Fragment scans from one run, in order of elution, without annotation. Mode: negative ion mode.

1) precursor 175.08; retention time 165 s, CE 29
(56.64,3)
(72.76,8)
(74.63,70)
(112.81,2)
(128.80,12)
(130.95,7)
(131.87,3)
(174.84,100)

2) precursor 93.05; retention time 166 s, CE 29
(72.02,1)
(73.91,1)
(92.83,100)

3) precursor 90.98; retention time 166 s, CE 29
(70.95,1)
(90.77,100)

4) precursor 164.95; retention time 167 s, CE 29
(73.69,30)
(92.81,31)
(101.87,51)
(120.92,37)
(132.95,42)
(135.99,49)
(136.86,100)
(146.80,59)
(148.89,56)
(165.02,36)

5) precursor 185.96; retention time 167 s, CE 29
(90.98,20)
(91.94,27)
(123.84,47)
(124.89,29)
(140.88,36)
(146.91,54)
(147.93,31)
(165.72,27)
(166.82,100)
(167.91,44)

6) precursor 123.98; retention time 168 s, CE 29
(59.92,5)
(61.77,100)
(79.02,18)
(79.81,68)
(91.85,4)
(103.88,6)
(104.85,20)
(105.96,4)
(123.74,44)

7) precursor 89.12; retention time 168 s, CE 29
(74.90,1)
(75.92,1)
(88.73,100)

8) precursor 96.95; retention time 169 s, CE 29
(52.69,4)
(96.75,100)

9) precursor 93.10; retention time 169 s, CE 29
(61.95,1)
(92.76,100)

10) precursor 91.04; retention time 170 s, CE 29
(60.89,1)
(70.92,1)
(72.92,1)
(74.89,1)
(76.05,1)
(88.95,1)
(90.78,100)

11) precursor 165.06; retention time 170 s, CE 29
(73.82,25)
(74.72,18)
(92.84,19)
(101.91,29)
(120.90,45)
(132.97,32)
(136.90,100)
(146.99,40)
(148.80,54)
(164.91,29)

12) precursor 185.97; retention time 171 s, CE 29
(91.82,19)
(121.84,19)
(123.86,43)
(124.85,19)
(140.95,25)
(146.84,39)
(147.87,27)
(165.79,40)
(166.91,100)
(168.03,31)

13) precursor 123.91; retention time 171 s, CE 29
(59.82,4)
(61.69,100)
(79.62,83)
(103.94,7)
(104.84,12)
(123.82,34)

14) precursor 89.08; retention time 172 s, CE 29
(87.73,13)
(88.73,100)

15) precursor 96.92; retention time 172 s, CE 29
(52.74,3)
(96.66,100)

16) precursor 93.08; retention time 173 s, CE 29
(61.97,1)
(92.76,100)

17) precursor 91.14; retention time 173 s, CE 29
(76.97,29)
(89.06,100)

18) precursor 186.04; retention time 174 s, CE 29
(91.73,23)
(115.82,22)
(123.90,57)
(124.92,34)
(141.10,30)
(146.89,39)
(147.87,32)
(165.91,38)
(166.88,100)
(167.84,44)

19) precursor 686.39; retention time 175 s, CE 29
(610.37,6)
(654.25,100)
(655.27,31)

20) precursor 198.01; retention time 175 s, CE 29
(180.82,100)

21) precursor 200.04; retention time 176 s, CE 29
(181.93,25)
(182.89,100)

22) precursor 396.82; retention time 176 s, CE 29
(197.89,100)

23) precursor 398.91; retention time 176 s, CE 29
(197.89,100)
(198.92,48)
(199.90,53)

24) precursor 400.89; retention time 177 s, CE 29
(197.91,43)
(198.90,38)
(199.92,100)
(200.86,38)
(268.97,4)

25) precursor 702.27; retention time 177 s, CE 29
(487.24,26)
(519.31,38)
(520.35,8)
(626.41,65)
(627.35,22)
(658.45,7)
(670.29,100)
(671.30,31)
(684.31,32)
(685.32,10)

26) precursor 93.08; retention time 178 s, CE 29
(91.67,5)
(92.68,100)

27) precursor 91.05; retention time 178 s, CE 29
(59.90,1)
(72.93,1)
(90.76,100)

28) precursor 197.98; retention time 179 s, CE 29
(180.86,100)
(181.95,8)

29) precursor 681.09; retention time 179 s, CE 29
(357.20,8)
(518.95,100)

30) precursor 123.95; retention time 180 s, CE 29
(59.91,4)
(61.77,100)
(78.98,12)
(79.64,69)
(90.77,4)
(91.88,7)
(103.82,9)
(104.78,20)
(123.74,36)

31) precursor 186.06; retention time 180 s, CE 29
(91.80,18)
(92.75,17)
(122.93,16)
(123.92,46)
(124.94,35)
(146.92,37)
(148.01,35)
(165.88,35)
(166.95,100)
(167.95,46)

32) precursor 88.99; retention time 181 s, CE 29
(76.94,1)
(88.65,100)

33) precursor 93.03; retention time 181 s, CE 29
(91.79,8)
(92.73,100)

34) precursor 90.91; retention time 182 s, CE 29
(89.86,12)
(90.86,100)

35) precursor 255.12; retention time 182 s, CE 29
(211.14,7)
(212.06,29)
(213.09,7)
(237.13,4)
(239.90,100)
(241.13,20)
(254.93,69)

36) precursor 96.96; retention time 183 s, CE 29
(52.68,3)
(96.72,100)

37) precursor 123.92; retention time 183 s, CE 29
(59.92,5)
(61.74,100)
(79.14,22)
(79.77,55)
(91.87,4)
(103.86,6)
(104.85,21)
(105.95,4)
(123.84,46)

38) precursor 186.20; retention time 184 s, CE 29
(91.85,32)
(92.92,23)
(122.92,25)
(123.84,59)
(124.85,47)
(146.88,44)
(147.95,60)
(166.06,37)
(166.95,100)
(167.94,67)

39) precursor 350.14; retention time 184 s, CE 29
(112.77,16)
(118.88,16)
(130.93,6)
(142.82,18)
(148.84,3)
(160.87,17)
(169.97,9)
(178.74,100)

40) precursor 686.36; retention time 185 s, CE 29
(610.40,4)
(654.29,100)
(655.26,27)

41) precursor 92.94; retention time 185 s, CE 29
(59.93,1)
(73.91,1)
(92.84,100)

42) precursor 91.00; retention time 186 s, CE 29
(72.07,1)
(90.69,100)

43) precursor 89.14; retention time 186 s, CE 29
(87.83,12)
(88.79,100)

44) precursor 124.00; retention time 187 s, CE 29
(61.73,100)
(79.12,22)
(79.76,49)
(103.75,5)
(104.88,14)
(105.80,5)
(123.83,35)

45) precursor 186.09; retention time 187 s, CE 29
(91.85,20)
(92.79,17)
(123.99,37)
(124.92,26)
(140.89,17)
(146.80,34)
(147.90,35)
(165.84,31)
(166.89,100)
(167.90,53)

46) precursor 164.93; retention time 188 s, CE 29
(74.79,23)
(92.78,22)
(101.84,32)
(120.86,52)
(132.83,31)
(136.00,34)
(136.96,100)
(146.89,45)
(148.91,63)
(164.94,36)

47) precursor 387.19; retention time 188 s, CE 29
(112.86,5)
(118.92,4)
(142.78,12)
(158.88,9)
(160.85,100)
(178.84,55)
(189.06,3)
(207.07,54)
(225.05,49)
(369.05,6)

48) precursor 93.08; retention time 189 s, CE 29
(61.96,1)
(72.88,1)
(74.96,1)
(92.77,100)

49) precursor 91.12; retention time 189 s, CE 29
(59.94,6)
(71.94,22)
(88.86,100)

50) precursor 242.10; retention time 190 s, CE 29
(224.75,100)
(225.89,9)

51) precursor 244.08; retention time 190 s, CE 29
(225.81,10)
(226.85,100)
(227.93,9)

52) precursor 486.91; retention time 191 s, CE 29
(224.96,5)
(226.83,5)
(241.95,100)
(243.10,15)
(243.83,87)

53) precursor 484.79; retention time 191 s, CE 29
(224.89,5)
(241.95,100)
(366.08,5)
(376.06,6)

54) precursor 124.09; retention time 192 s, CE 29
(59.68,10)
(61.66,100)
(79.06,10)
(79.67,74)
(90.88,6)
(91.88,7)
(92.91,5)
(103.86,20)
(104.86,30)
(123.87,72)

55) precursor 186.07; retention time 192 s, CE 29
(90.93,19)
(115.83,25)
(123.88,60)
(124.93,45)
(146.35,22)
(147.02,29)
(148.06,39)
(165.83,36)
(166.87,100)
(167.86,61)

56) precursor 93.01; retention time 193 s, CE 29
(61.92,1)
(92.80,100)

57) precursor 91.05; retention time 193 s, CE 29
(71.92,1)
(74.96,1)
(90.67,100)

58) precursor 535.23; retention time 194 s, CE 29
(503.25,100)
(504.27,14)
(517.23,8)

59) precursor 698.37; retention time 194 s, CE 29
(666.27,100)
(667.37,33)

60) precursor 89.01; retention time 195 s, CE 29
(70.88,1)
(88.74,100)

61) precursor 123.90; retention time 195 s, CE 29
(59.67,4)
(61.60,100)
(79.05,12)
(79.66,69)
(91.94,5)
(103.82,7)
(104.82,29)
(105.78,5)
(123.91,32)

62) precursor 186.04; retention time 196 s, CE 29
(91.70,24)
(92.79,25)
(123.79,36)
(124.87,37)
(140.89,24)
(146.98,36)
(148.06,31)
(165.91,47)
(167.00,100)
(167.94,34)

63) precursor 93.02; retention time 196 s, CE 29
(91.78,5)
(92.74,100)

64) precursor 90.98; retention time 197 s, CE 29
(89.82,11)
(90.88,100)

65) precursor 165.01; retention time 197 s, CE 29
(73.99,26)
(74.89,22)
(92.50,26)
(101.86,28)
(120.88,53)
(132.99,47)
(135.98,35)
(136.85,100)
(146.97,35)
(148.99,57)

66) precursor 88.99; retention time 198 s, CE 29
(70.93,1)
(88.82,100)

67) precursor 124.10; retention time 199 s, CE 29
(61.79,100)
(79.11,22)
(79.78,71)
(90.83,3)
(91.74,6)
(92.88,4)
(103.74,9)
(104.89,14)
(123.87,38)

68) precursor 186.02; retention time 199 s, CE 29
(91.75,20)
(92.75,21)
(115.90,20)
(123.84,39)
(124.82,32)
(146.81,37)
(147.98,37)
(165.95,39)
(166.98,100)
(167.97,44)

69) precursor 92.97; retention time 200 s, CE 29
(59.96,1)
(70.91,1)
(92.81,100)

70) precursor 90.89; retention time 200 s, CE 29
(70.98,1)
(90.69,100)

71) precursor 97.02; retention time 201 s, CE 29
(52.79,2)
(96.77,100)

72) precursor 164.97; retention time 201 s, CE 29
(73.93,20)
(74.89,26)
(101.84,21)
(120.93,28)
(132.85,33)
(135.76,20)
(136.86,100)
(146.97,46)
(148.94,49)
(164.97,26)

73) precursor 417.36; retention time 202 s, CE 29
(124.88,13)
(172.94,82)
(174.00,6)
(186.92,100)
(187.94,10)
(247.07,99)
(248.20,10)
(261.13,99)
(262.20,12)

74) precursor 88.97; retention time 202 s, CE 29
(87.77,15)
(88.72,100)

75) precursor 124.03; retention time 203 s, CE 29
(61.71,100)
(79.63,65)
(91.88,4)
(92.91,3)
(103.89,7)
(104.89,16)
(123.90,38)

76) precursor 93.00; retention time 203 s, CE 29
(72.00,1)
(92.77,100)

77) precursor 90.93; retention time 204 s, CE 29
(60.09,1)
(60.90,1)
(76.88,1)
(90.67,100)

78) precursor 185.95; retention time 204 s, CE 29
(90.91,20)
(91.83,23)
(92.93,25)
(123.84,34)
(125.01,27)
(146.90,48)
(147.83,29)
(165.75,43)
(166.78,100)
(167.88,55)

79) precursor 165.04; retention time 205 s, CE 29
(73.81,23)
(92.95,21)
(101.80,24)
(120.86,38)
(132.72,38)
(135.84,18)
(136.81,100)
(146.78,48)
(148.88,44)
(164.90,47)

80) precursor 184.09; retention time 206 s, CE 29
(88.80,40)
(91.93,23)
(119.89,16)
(120.85,15)
(138.91,37)
(139.93,28)
(140.92,30)
(146.08,37)
(164.91,75)
(165.82,100)

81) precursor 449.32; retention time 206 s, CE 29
(239.04,23)
(240.88,100)
(242.06,7)
(256.92,69)
(258.02,5)

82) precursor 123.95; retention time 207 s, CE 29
(61.75,100)
(79.54,87)
(90.82,4)
(91.88,4)
(92.84,5)
(103.77,5)
(104.85,22)
(105.82,7)
(123.89,45)

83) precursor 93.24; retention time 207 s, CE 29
(60.98,100)

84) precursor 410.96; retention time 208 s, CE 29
(130.90,4)
(142.87,9)
(146.91,4)
(148.90,18)
(160.93,71)
(189.06,12)
(202.90,5)
(220.82,100)

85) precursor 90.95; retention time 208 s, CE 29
(89.21,2)
(90.89,100)

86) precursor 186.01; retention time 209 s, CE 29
(91.86,49)
(123.97,50)
(124.94,46)
(140.87,31)
(146.25,31)
(146.92,57)
(147.96,57)
(165.96,77)
(166.89,100)
(167.86,66)

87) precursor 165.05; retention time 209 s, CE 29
(74.77,25)
(92.86,28)
(100.88,22)
(101.75,24)
(120.77,41)
(132.85,46)
(136.83,100)
(146.93,32)
(148.82,52)
(164.87,30)

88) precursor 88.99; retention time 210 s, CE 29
(74.90,1)
(88.78,100)

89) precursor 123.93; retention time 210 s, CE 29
(59.81,5)
(61.77,100)
(79.49,72)
(91.92,4)
(92.89,8)
(103.90,6)
(104.91,23)
(105.96,4)
(123.80,43)

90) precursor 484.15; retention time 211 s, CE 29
(306.19,3)
(364.02,5)
(366.06,100)
(366.98,15)
(394.13,29)
(395.21,6)
(406.10,5)
(466.13,100)
(467.03,17)

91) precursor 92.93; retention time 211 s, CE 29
(73.05,1)
(92.80,100)

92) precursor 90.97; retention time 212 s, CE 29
(72.96,1)
(88.97,1)
(90.73,100)

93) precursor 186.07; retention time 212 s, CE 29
(90.83,17)
(91.71,29)
(123.88,43)
(124.91,33)
(145.95,21)
(146.89,32)
(147.98,38)
(165.86,36)
(166.83,100)
(167.95,46)

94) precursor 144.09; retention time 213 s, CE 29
(70.91,1)
(86.90,1)
(99.83,1)
(100.88,13)
(112.85,1)
(124.88,2)
(143.89,100)

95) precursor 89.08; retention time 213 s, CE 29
(58.90,1)
(70.94,1)
(75.88,1)
(88.79,100)

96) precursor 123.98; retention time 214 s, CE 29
(61.73,100)
(79.12,16)
(79.78,62)
(90.76,3)
(91.87,5)
(103.88,8)
(104.92,19)
(105.94,4)
(123.96,44)

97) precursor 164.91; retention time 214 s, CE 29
(74.82,23)
(100.93,21)
(101.83,28)
(120.91,28)
(132.99,37)
(136.05,34)
(136.94,100)
(146.86,39)
(148.75,46)
(164.85,31)

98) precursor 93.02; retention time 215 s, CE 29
(91.90,6)
(92.75,100)

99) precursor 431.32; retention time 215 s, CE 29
(125.00,5)
(187.02,93)
(188.01,8)
(261.13,100)
(262.20,11)

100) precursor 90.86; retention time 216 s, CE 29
(89.86,16)
(90.87,100)

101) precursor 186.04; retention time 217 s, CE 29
(90.77,23)
(91.74,22)
(123.95,39)
(124.95,29)
(140.94,21)
(146.83,31)
(147.94,49)
(165.97,29)
(166.92,100)
(167.92,49)

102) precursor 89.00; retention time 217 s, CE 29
(87.87,17)
(88.83,100)

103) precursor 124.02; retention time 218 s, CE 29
(59.86,5)
(61.63,100)
(79.61,98)
(103.79,5)
(104.91,25)
(105.89,5)
(123.73,46)

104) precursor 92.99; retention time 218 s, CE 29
(72.08,1)
(92.71,100)

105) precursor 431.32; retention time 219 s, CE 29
(124.96,6)
(187.00,85)
(187.99,8)
(261.06,100)
(262.14,12)

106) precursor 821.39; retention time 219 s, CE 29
(666.29,4)
(698.24,100)
(789.29,13)
(803.23,7)

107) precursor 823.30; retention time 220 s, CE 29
(698.26,100)
(699.31,35)
(789.27,6)
(790.35,3)
(803.25,5)

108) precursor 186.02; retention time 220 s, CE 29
(115.89,22)
(122.92,21)
(123.80,37)
(124.97,33)
(141.03,22)
(147.05,47)
(147.89,32)
(165.94,40)
(166.81,100)
(167.88,55)

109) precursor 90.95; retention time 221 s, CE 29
(88.91,2)
(90.76,100)

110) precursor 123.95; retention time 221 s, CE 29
(59.82,5)
(61.62,100)
(78.23,3)
(79.71,99)
(90.77,9)
(91.64,4)
(92.72,5)
(104.52,34)
(123.71,67)

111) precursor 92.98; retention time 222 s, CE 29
(61.96,1)
(62.98,1)
(72.91,1)
(92.73,100)

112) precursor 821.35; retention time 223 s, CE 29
(657.32,5)
(666.38,5)
(698.30,100)
(699.27,26)
(771.32,5)
(789.33,5)
(803.27,35)
(804.40,9)

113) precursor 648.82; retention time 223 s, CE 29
(350.25,4)
(468.98,11)
(487.24,100)
(528.86,5)
(558.85,3)
(588.86,6)
(605.44,5)
(616.36,3)
(630.15,7)
(631.25,6)

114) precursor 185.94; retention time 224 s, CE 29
(90.80,29)
(91.86,20)
(92.81,19)
(123.92,39)
(124.93,31)
(146.94,50)
(148.02,44)
(165.82,31)
(166.90,100)
(167.98,52)

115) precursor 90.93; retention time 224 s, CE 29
(89.06,1)
(90.71,100)

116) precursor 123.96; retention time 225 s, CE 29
(61.28,19)
(61.89,100)
(79.11,20)
(79.75,62)
(90.79,7)
(91.84,7)
(103.84,9)
(104.73,23)
(105.87,7)
(123.71,57)

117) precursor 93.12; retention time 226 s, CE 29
(60.00,1)
(72.97,1)
(92.79,100)

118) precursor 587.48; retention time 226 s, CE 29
(187.02,8)
(261.10,4)
(417.14,100)
(418.28,18)
(431.17,48)
(432.36,10)
(569.28,15)

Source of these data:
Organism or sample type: Nicotiana tabacum
Preparation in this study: Lyophilized leaf (6 mg) extracted in methanol with recovery standards on a MicroLab STAR system; split for LC and GC. LC-MS on Thermo LTQ in positive and negative ion modes.
Method: LC-MS negative ion mode, Thermo LTQ
Material: leaf
Strain: White Burley
Dataset: M-CMV infected Nicotiana tabacum
Accession: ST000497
